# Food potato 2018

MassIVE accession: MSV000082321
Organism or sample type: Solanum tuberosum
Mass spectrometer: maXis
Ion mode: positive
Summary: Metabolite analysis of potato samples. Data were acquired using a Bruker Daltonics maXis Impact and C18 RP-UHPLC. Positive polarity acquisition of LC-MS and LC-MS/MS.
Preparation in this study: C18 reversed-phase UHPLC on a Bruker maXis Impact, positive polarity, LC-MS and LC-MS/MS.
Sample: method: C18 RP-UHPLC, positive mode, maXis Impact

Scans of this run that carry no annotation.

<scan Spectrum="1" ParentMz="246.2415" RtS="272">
<mass>70.0658 88.0750 102.0907 106.0848 202.2158 228.2308 246.2409</mass>
<RelativeIntensity>5 9 4 10 6 15 100</RelativeIntensity>
</scan>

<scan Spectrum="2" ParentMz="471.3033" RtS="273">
<mass>123.1135 162.0739 202.1061 302.1930 324.2163 325.2159 331.1815 371.2147 372.2177 471.3003</mass>
<RelativeIntensity>19 14 58 11 35 11 38 100 20 90</RelativeIntensity>
</scan>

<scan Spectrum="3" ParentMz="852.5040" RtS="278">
<mass>86.0958 116.0711 136.0741 850.4830 852.5023</mass>
<RelativeIntensity>1 2 1 5 100</RelativeIntensity>
</scan>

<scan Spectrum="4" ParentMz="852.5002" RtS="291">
<mass>120.0805 185.1246 229.1169 258.1088 276.1306 326.1708 357.1734 375.1888 850.4798 852.5018</mass>
<RelativeIntensity>5 3 4 3 5 4 4 3 5 100</RelativeIntensity>
</scan>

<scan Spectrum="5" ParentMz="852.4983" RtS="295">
<mass>850.4868 852.5037</mass>
<RelativeIntensity>4 100</RelativeIntensity>
</scan>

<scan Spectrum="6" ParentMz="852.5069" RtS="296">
<mass>850.4886 852.5035</mass>
<RelativeIntensity>7 100</RelativeIntensity>
</scan>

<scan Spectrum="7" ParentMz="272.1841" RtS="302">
<mass>109.1001 135.0789 137.0952 139.0746 149.1313 151.1467 153.0912 167.1417 191.1415 195.1362</mass>
<RelativeIntensity>20 12 15 23 28 29 12 23 10 100</RelativeIntensity>
</scan>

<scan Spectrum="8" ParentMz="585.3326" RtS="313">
<mass>102.0907 123.1159 159.0640 202.1084 216.1215 217.1233 324.2142 371.2155 558.0109 585.3401</mass>
<RelativeIntensity>3 11 20 9 100 9 11 22 4 15</RelativeIntensity>
</scan>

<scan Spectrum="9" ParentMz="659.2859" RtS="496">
<mass>394.0985 395.0870 527.1877 582.2445 583.2469 584.2532 638.3108 639.3067 640.3075 659.2850</mass>
<RelativeIntensity>1 1 2 4 8 2 2 8 1 100</RelativeIntensity>
</scan>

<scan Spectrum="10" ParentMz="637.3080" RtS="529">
<mass>215.1389 271.2021 449.1503 450.1540 581.2460 582.2498 637.3038</mass>
<RelativeIntensity>4 4 24 5 5 5 100</RelativeIntensity>
</scan>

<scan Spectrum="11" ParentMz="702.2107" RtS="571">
<mass>223.0629 225.0414 285.0096 299.0602 355.0690 356.0707 357.0695 359.0270 371.1034 429.0898</mass>
<RelativeIntensity>49 20 35 49 100 45 24 44 23 20</RelativeIntensity>
</scan>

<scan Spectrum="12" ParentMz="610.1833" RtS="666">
<mass>149.0443 167.0565 239.0961 285.0087 286.0097 299.0624 355.0706 356.0680 357.0692 418.9944</mass>
<RelativeIntensity>22 17 33 38 19 34 100 36 22 18</RelativeIntensity>
</scan>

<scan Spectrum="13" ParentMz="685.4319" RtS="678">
<mass>365.1049 685.4345</mass>
<RelativeIntensity>2 100</RelativeIntensity>
</scan>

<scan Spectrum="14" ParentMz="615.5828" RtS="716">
<mass>220.9530 615.5806</mass>
<RelativeIntensity>3 100</RelativeIntensity>
</scan>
